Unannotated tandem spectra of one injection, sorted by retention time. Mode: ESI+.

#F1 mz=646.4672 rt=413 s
strong (>30%): 646.4666
medium (5-30%): 534.3376
weak (<5%): 404.1961 405.1905 422.2096 517.3098 535.3419 536.3507 643.4224 643.4764 644.4510

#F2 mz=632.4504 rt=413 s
strong (>30%): 632.4505
medium (5-30%): 520.3226 521.3210 522.3361
weak (<5%): 240.0702 390.1791 408.1937 409.1954 503.2960 523.3438 534.3365 535.3461 588.2301 630.4305

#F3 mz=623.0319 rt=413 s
strong (>30%): 252.0706 477.9843 540.0030 558.0150 621.4340 623.0309
medium (5-30%): 178.0651 206.0618 224.0735 393.9629 413.9704 415.9655 455.9830 475.9895

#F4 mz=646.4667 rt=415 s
strong (>30%): 646.4662
medium (5-30%): 534.3387
weak (<5%): 404.1957 422.2102 517.3117 535.3397 536.3472 643.4132

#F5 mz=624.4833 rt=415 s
strong (>30%): 622.0291
medium (5-30%): 206.0625 252.0707 540.0046
weak (<5%): 178.0644 224.0738 393.9626 477.9866 558.0161 621.4343

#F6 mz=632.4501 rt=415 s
strong (>30%): 632.4490
medium (5-30%): 520.3220
weak (<5%): 408.1916 409.1890 459.2980 503.2908 504.2957 505.3108 521.3234 522.3333 523.3549 629.4828

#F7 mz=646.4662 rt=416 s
strong (>30%): 646.4658
medium (5-30%): 534.3375
weak (<5%): 404.1991 422.2087 517.3095 535.3414 536.3484

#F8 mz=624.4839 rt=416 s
strong (>30%): 622.0284
medium (5-30%): 206.0618 224.0743 252.0710 477.9857 540.0041 621.4334
weak (<5%): 178.0644 234.0589 253.0571 558.0142

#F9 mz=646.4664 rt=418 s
strong (>30%): 646.4664
medium (5-30%): 534.3385
weak (<5%): 404.1964 422.2081 517.3096 535.3394 536.3459

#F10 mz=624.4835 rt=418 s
strong (>30%): 622.0286
medium (5-30%): 206.0617 224.0741 252.0712 540.0042
weak (<5%): 178.0651 234.0592 253.0565 393.9634 477.9844 558.0145 621.4333

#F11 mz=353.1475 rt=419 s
strong (>30%): 353.1466
medium (5-30%): 284.2833 351.1688
weak (<5%): 193.0605 237.0936 291.1375 293.1212 295.1375 335.1897 351.1284

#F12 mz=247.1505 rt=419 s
strong (>30%): 124.0593
medium (5-30%): 83.0272 107.0316 125.0626 148.0620 165.0900
weak (<5%): 108.0328 149.0631 154.0499 189.0934

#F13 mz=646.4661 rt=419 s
strong (>30%): 646.4658
medium (5-30%): 534.3379
weak (<5%): 404.1967 422.2090 517.3107 535.3409 536.3452

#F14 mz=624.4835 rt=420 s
strong (>30%): 622.0285
medium (5-30%): 206.0621 224.0736 234.0592 252.0710 477.9849 540.0040
weak (<5%): 178.0647 181.0285 253.0578 393.9627 475.9894 558.0140 621.4330

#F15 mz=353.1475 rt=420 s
strong (>30%): 353.1469
medium (5-30%): 284.2796 293.1212 351.2025
weak (<5%): 123.0139 209.0564 295.1369 351.1635

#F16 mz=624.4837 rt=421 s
strong (>30%): 622.0283
medium (5-30%): 206.0620 224.0739 252.0709 477.9840 540.0035
weak (<5%): 178.0650 234.0588 253.0574 393.9624 475.9890 558.0142

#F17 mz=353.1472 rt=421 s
strong (>30%): 353.1459
medium (5-30%): 237.0916 284.2797 351.2068
weak (<5%): 223.0737 267.1067

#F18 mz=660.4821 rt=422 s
strong (>30%): 660.4819
medium (5-30%): 439.1959 495.2606 548.3559 551.3262
weak (<5%): 383.1337 440.2009 496.2683 534.3391 549.3600 552.3330 607.3884 608.3939 658.4653

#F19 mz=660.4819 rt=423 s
strong (>30%): 660.4813
medium (5-30%): 495.2627 548.3545 551.3247
weak (<5%): 383.1346 439.1965 496.2638 534.3367 535.3414 549.3583 552.3295 607.3938 657.4373 658.4685

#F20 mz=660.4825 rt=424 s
strong (>30%): 660.4820
medium (5-30%): 495.2630 548.3577 551.3267
weak (<5%): 383.1314 439.1970 496.2645 534.3374 535.3442 549.3563 552.3268 607.3919 608.3908 657.4435

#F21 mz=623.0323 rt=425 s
strong (>30%): 477.9833 540.0052 558.0150 623.0317
medium (5-30%): 206.0627 252.0711 253.0566 331.9433 393.9628 413.9691 415.9662 455.9843 475.9888 621.4302

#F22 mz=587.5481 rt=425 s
strong (>30%): 587.5473
weak (<5%): 155.0432 184.8688 295.1477 310.3033 337.1541 479.3022 519.2554 520.2524 558.0104 585.3174 585.3716 585.4338 585.4964

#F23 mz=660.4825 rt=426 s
strong (>30%): 660.4818
medium (5-30%): 495.2614 548.3561
weak (<5%): 383.1349 439.1967 440.1987 496.2650 534.3378 535.3387 549.3592 550.3691 551.3251 552.3282 607.3882

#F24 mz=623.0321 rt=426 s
strong (>30%): 477.9857 540.0048 558.0138 623.0319
medium (5-30%): 289.9309 331.9440 351.9535 393.9624 413.9689 415.9661 455.9843 475.9892 541.0103 621.4299

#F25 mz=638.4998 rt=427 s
strong (>30%): 206.0624 224.0743 252.0720 283.2504 311.2807 635.4468
medium (5-30%): 163.0523 179.0473 181.0277 234.0584 253.0553 255.2163 284.2533 636.4531

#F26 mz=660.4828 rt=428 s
strong (>30%): 660.4816
medium (5-30%): 495.2618 548.3549
weak (<5%): 422.2063 439.1967 496.2652 534.3400 535.3425 549.3591 550.3583 551.3274 552.3297 607.3915 657.4362

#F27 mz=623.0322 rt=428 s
strong (>30%): 477.9846 540.0040 623.0317
medium (5-30%): 331.9426 333.9399 351.9506 393.9639 413.9689 415.9645 455.9831 457.9777 475.9883 541.0076 558.0153

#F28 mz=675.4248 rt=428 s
strong (>30%): 675.4247
medium (5-30%): 563.3004
weak (<5%): 158.9424 209.0550 244.1108 283.1049 309.1224 495.2616 564.2975 607.4010 663.4515 673.4374 673.4755 673.5381

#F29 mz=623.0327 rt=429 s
strong (>30%): 477.9846 540.0038 558.0145 623.0312
medium (5-30%): 289.9294 331.9437 351.9502 393.9638 413.9698 415.9653 455.9836 457.9814 475.9897 541.0077

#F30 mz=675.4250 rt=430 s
strong (>30%): 675.4240
medium (5-30%): 563.2956
weak (<5%): 90.9428 169.0599 184.8654 226.9353 246.1015 495.2656 534.3356 564.3083 607.3826 672.4844 672.5649 673.4647

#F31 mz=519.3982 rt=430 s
strong (>30%): 519.3968
medium (5-30%): 184.8681 407.2701 517.3749
weak (<5%): 104.9623 181.0609 516.4410 517.2723 517.4500

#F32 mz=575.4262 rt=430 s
strong (>30%): 573.4122 575.4255
medium (5-30%): 461.2812 573.4976
weak (<5%): 184.8649 449.2838 462.2829 463.2950 464.3055 519.2676 519.4088 572.4774

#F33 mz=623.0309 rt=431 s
strong (>30%): 477.9859 540.0042 558.0161 623.0323
medium (5-30%): 289.9301 331.9438 351.9503 393.9625 413.9704 415.9658 455.9810 457.9782 475.9893 541.0084

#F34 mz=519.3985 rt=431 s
strong (>30%): 519.3984
medium (5-30%): 407.2755 517.3741
weak (<5%): 123.0116 153.0284 184.8684 463.2538 516.4427 517.4263

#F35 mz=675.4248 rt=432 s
strong (>30%): 675.4255
weak (<5%): 226.9334 495.2686 534.3249 554.4414 563.3024 564.2997 607.3888 672.3842 672.4295 672.5148 673.4200 673.4699 673.5305

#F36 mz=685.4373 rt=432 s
strong (>30%): 685.4375
weak (<5%): 683.4487

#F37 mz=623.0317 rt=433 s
strong (>30%): 477.9852 540.0037 623.0309
medium (5-30%): 331.9433 351.9519 393.9637 413.9697 415.9651 455.9814 457.9755 475.9900 541.0048 558.0159 620.4581

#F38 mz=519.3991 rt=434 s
strong (>30%): 519.3991
medium (5-30%): 407.2714 517.3723
weak (<5%): 184.8675 207.1164 252.8645 307.1386 459.4169 516.3665 517.3157

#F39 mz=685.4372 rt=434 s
strong (>30%): 685.4372

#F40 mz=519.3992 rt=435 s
strong (>30%): 519.3994
medium (5-30%): 184.8676 407.2689 517.3812
weak (<5%): 263.1143 277.1270 321.1260 347.1358 385.2250 516.3737 517.4378

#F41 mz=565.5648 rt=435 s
strong (>30%): 282.2664 310.2986
medium (5-30%): 281.2819 283.2687 284.2788 299.2920 309.3138 311.3017 327.3254 328.3307 453.2759 563.4278
weak (<5%): 312.3117 563.3795

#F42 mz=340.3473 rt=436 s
strong (>30%): 340.3476
medium (5-30%): 102.0607
weak (<5%): 88.0446 104.9610 116.0791 134.9799 158.1262 209.0564 214.1978 242.2318 338.3407

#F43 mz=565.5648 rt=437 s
strong (>30%): 282.2653 310.2983
medium (5-30%): 281.2823 283.2695 284.2822 299.2918 309.3148 311.3022 327.3268 563.4263
weak (<5%): 300.2949 453.2742 565.5609

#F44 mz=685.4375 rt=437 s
strong (>30%): 685.4369

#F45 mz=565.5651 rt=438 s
strong (>30%): 282.2658 310.2986
medium (5-30%): 281.2798 283.2687 299.2928 309.3129 311.3011 312.3094 327.3259 563.4218
weak (<5%): 158.9387 284.2760 562.3979 563.3109

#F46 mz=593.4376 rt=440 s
strong (>30%): 593.4371
medium (5-30%): 310.2976 435.3038 463.2958 481.3108 590.4462 590.5598 591.4237
weak (<5%): 184.8689 309.3129 312.3112 351.1648 590.3990 591.3167

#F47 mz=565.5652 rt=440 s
strong (>30%): 282.2660 310.2984
medium (5-30%): 281.2810 283.2687 284.2784 299.2900 300.2927 309.3136 311.3026 312.3094 327.3239 328.3280 562.4072 563.4263

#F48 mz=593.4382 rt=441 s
strong (>30%): 593.4384
medium (5-30%): 435.3055 463.3041 481.3093 590.4448 590.5579 591.4247
weak (<5%): 104.9632 184.8666 310.2947 311.2830 351.1724 479.2939 482.3209

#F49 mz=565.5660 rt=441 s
strong (>30%): 282.2660 310.2984 563.4250
medium (5-30%): 281.2794 283.2670 284.2805 299.2925 300.2943 309.3156 311.3023 312.3072 327.3256
weak (<5%): 328.3246 563.3065

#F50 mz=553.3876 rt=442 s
strong (>30%): 313.1688 550.6255 551.6317
medium (5-30%): 229.1364 298.3351 314.1699 550.4158 553.3867
weak (<5%): 183.1272

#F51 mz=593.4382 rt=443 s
strong (>30%): 593.4379
medium (5-30%): 435.3009 463.3005 481.3109 591.4211
weak (<5%): 237.0909 310.2980 311.2766 312.3138 351.1713 464.2990 479.2881 590.4405 590.5520

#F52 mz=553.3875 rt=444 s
strong (>30%): 550.6263 551.6305
medium (5-30%): 298.3349 313.1695 314.1702 550.4147 553.3865
weak (<5%): 229.1385 551.3555

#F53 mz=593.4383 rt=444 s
strong (>30%): 593.4379
medium (5-30%): 435.3056 463.3006 590.4028 590.4660 590.5560 591.4249
weak (<5%): 158.9394 184.8682 423.2247 481.3007 589.5643 590.4342 591.3160

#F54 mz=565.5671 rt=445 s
strong (>30%): 282.2662 310.2986 563.4260
medium (5-30%): 281.2815 283.2695 284.2835 299.2918 309.3146 311.2961 312.3115 327.3258 562.4151
weak (<5%): 267.2513 328.3297

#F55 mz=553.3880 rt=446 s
strong (>30%): 550.6265 551.6313
medium (5-30%): 229.1358 298.3352 313.1693 314.1703 553.3881
weak (<5%): 550.4124 551.3446

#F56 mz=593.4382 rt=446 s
strong (>30%): 593.4374
medium (5-30%): 310.2981 435.2979 463.2965 481.3109 590.4578 590.5601 591.4203
weak (<5%): 312.3198 436.3095 480.2955 482.3143 590.3932 591.3213

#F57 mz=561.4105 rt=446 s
strong (>30%): 282.2658 310.2991 559.5144 561.4101
medium (5-30%): 281.2811 299.2937 309.3135 327.3267 449.2795 559.4000
weak (<5%): 104.9624 132.9595 158.9400 311.3018

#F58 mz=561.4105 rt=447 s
strong (>30%): 282.2657 310.2987 559.5146 561.4108
medium (5-30%): 281.2805 309.3135 449.2825 559.4156
weak (<5%): 299.2938 311.2978 327.3243 451.2905 463.2951 559.3893

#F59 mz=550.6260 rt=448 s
strong (>30%): 550.6271
medium (5-30%): 313.1692 547.3989
weak (<5%): 123.0135 179.0466 183.1279 184.8675 229.1368 298.3346 299.3342 326.1961 435.2735 437.2736 548.3979

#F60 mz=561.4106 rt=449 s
strong (>30%): 561.4097
medium (5-30%): 282.2665 310.2984 449.2812 559.5157
weak (<5%): 123.0140 184.8667 281.2809 299.2898 309.3145 311.2979 327.3265 450.2855 559.3945

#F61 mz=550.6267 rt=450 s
strong (>30%): 550.6261
medium (5-30%): 547.3937
weak (<5%): 80.9132 184.8649 209.0579 211.1263 229.1380 251.1072 291.1394 298.3336 435.2653 485.3514 547.4297 548.4014

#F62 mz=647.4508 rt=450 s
strong (>30%): 647.4515
medium (5-30%): 347.1656 535.3199 536.3283 577.4431 645.4822
weak (<5%): 423.1964 441.2850 537.3346 576.4303 587.4244 587.5499 644.5100 644.5502

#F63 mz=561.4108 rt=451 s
strong (>30%): 561.4098
medium (5-30%): 282.2642 310.2979 449.2826 559.5165
weak (<5%): 281.2799 299.2905 309.3102 311.3022 327.3275 450.2830 451.2960 463.2993 559.4061

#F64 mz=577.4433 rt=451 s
strong (>30%): 575.4266 577.4424
medium (5-30%): 465.3125
weak (<5%): 463.2989 464.3039 466.3159 574.3502 574.4954 575.3380

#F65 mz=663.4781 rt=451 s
strong (>30%): 661.4646 663.4792
medium (5-30%): 207.0472 225.0570 227.0739 239.0754 283.2495 491.3242 495.2627 601.4467 602.4465 603.4575 604.4637
weak (<5%): 489.3162

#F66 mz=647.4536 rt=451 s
strong (>30%): 647.4530
medium (5-30%): 347.1653 441.2913 535.3245 536.3310 577.4465 645.4756 645.5364
weak (<5%): 291.1010 423.1913 561.4094 578.4481 644.4865 645.3459

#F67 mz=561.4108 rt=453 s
strong (>30%): 561.4103
medium (5-30%): 282.2669 310.2985 449.2836 559.5129
weak (<5%): 281.2763 299.2903 309.3108 327.3279 450.2810 451.2945 463.2938 559.3886 559.4224

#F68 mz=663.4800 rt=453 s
strong (>30%): 661.4681 663.4820
medium (5-30%): 181.0638 207.0467 209.0623 225.0584 227.0749 239.0737 491.3296 495.2659 551.3417 601.4390 602.4439 603.4598

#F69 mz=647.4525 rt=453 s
strong (>30%): 577.4410 647.4534
medium (5-30%): 147.0890 291.1027 347.1656 423.1966 441.2909 535.3250 536.3203 561.4117 576.4327 578.4466 587.5466 645.4894

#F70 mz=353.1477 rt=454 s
strong (>30%): 353.1477
medium (5-30%): 123.0139 293.1233 351.1688 351.2047
weak (<5%): 193.0646 235.0780 263.1093 267.1022 293.1548 351.1257

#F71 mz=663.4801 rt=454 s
strong (>30%): 661.4673 663.4794
medium (5-30%): 225.0581 227.0741 491.3246 601.4412 602.4485 603.4589 604.4644
weak (<5%): 179.0480 181.0641 207.0461 495.2590 549.3420

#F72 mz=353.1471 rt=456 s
strong (>30%): 353.1461
medium (5-30%): 293.1182 351.1662 351.2065
weak (<5%): 123.0132 181.0612 235.0793 350.2740

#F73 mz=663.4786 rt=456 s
strong (>30%): 661.4648 663.4802
medium (5-30%): 207.0480 225.0592 227.0735 489.3087 491.3309 495.2675 551.3409 601.4415 602.4447 603.4603 604.4621
weak (<5%): 209.0600

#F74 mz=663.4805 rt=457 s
strong (>30%): 661.4661 663.4813
medium (5-30%): 181.0648 225.0580 227.0738 491.3286 495.2613 549.3412 601.4435 602.4442 603.4556 604.4667
weak (<5%): 207.0451 576.4298

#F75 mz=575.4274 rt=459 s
strong (>30%): 575.4265
medium (5-30%): 463.2982
weak (<5%): 351.1663 464.2976 465.3129 466.3199 573.4154

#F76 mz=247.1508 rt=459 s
strong (>30%): 124.0592
medium (5-30%): 107.0297 148.0625 165.0913
weak (<5%): 120.0541 125.0623

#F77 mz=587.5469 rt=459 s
strong (>30%): 587.5476
medium (5-30%): 519.2563
weak (<5%): 90.9449 132.9643 184.8664 197.0582 200.9354 335.1713 479.3387 520.2604 521.4059 558.0157 585.3959 585.4466

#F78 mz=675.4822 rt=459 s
strong (>30%): 675.4812
medium (5-30%): 105.0394 221.0627 239.0738 615.4581 616.4637
weak (<5%): 122.0676 165.0683 193.0638 211.0772 503.3310 504.3309 563.3522 617.4630

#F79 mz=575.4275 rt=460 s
strong (>30%): 575.4272
medium (5-30%): 463.2996
weak (<5%): 464.3027 465.3122 466.3177 573.4126

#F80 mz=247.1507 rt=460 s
strong (>30%): 124.0595
medium (5-30%): 107.0313 148.0618 165.0893
weak (<5%): 125.0638

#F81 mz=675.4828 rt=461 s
strong (>30%): 675.4818
medium (5-30%): 105.0395 193.0657 221.0652 239.0749 503.3283 563.3504 615.4604 616.4623
weak (<5%): 122.0699 165.0671 240.0760 617.4709 673.5165

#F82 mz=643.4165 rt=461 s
strong (>30%): 575.4274 576.4297
medium (5-30%): 255.2170 283.2492 284.2534 311.2831 577.4418 578.4483
weak (<5%): 463.3005 640.5814 641.5756

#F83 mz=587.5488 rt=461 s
strong (>30%): 587.5468
medium (5-30%): 519.2578 520.2587 585.4427
weak (<5%): 90.9430 183.0403 184.8683 267.1032 463.2964 477.3091 478.3113 497.2830 584.4539 585.5286

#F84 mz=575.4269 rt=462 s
strong (>30%): 575.4265
medium (5-30%): 463.2979
weak (<5%): 351.1654 464.3027 465.3096

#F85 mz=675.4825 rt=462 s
strong (>30%): 675.4810
medium (5-30%): 221.0618 239.0748 503.3318 615.4611 616.4641
weak (<5%): 105.0393 165.0685 193.0646 211.0772 227.0731 563.3508 617.4799 673.5849

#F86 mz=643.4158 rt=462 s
strong (>30%): 575.4263 576.4287
medium (5-30%): 255.2159 283.2498 311.2838 463.2998 577.4405 578.4484
weak (<5%): 158.9422 284.2519 640.5879 641.5845

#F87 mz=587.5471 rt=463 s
strong (>30%): 587.5466
medium (5-30%): 477.3141 519.2558 520.2595
weak (<5%): 123.0115 158.9420 233.0999 269.1211 315.1764 463.2967 479.3269 585.3803 585.4511 585.4977

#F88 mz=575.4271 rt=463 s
strong (>30%): 575.4261
medium (5-30%): 463.2982
weak (<5%): 351.1690 464.3017 465.3151 466.3178 573.4093 573.5010

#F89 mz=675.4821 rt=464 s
strong (>30%): 675.4813
medium (5-30%): 165.0679 221.0632 239.0752 615.4594 616.4593 617.4680
weak (<5%): 122.0668 193.0649 211.0758 240.0789 351.2074 503.3279 563.3491

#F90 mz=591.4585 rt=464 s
strong (>30%): 589.4410 591.4582
medium (5-30%): 588.5492 589.5505
weak (<5%): 184.8669 463.2957 477.3166 479.3295 587.5435 588.4709 589.3652

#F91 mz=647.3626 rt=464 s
strong (>30%): 576.4310 647.3641
medium (5-30%): 575.4283 577.4404 578.4402
weak (<5%): 347.1688 441.2850 442.2855 463.3040 464.3017 591.3950 644.5666 645.3077 645.4930

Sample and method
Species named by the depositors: Skin microbe isolates
Acquired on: impact HD
Extract: SPE HLB, 100% MeOH elution
Material: culture extract of skin isolate
Medium: TSB
Setting: human skin isolate
Data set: Human Skin Microbiome Isolates
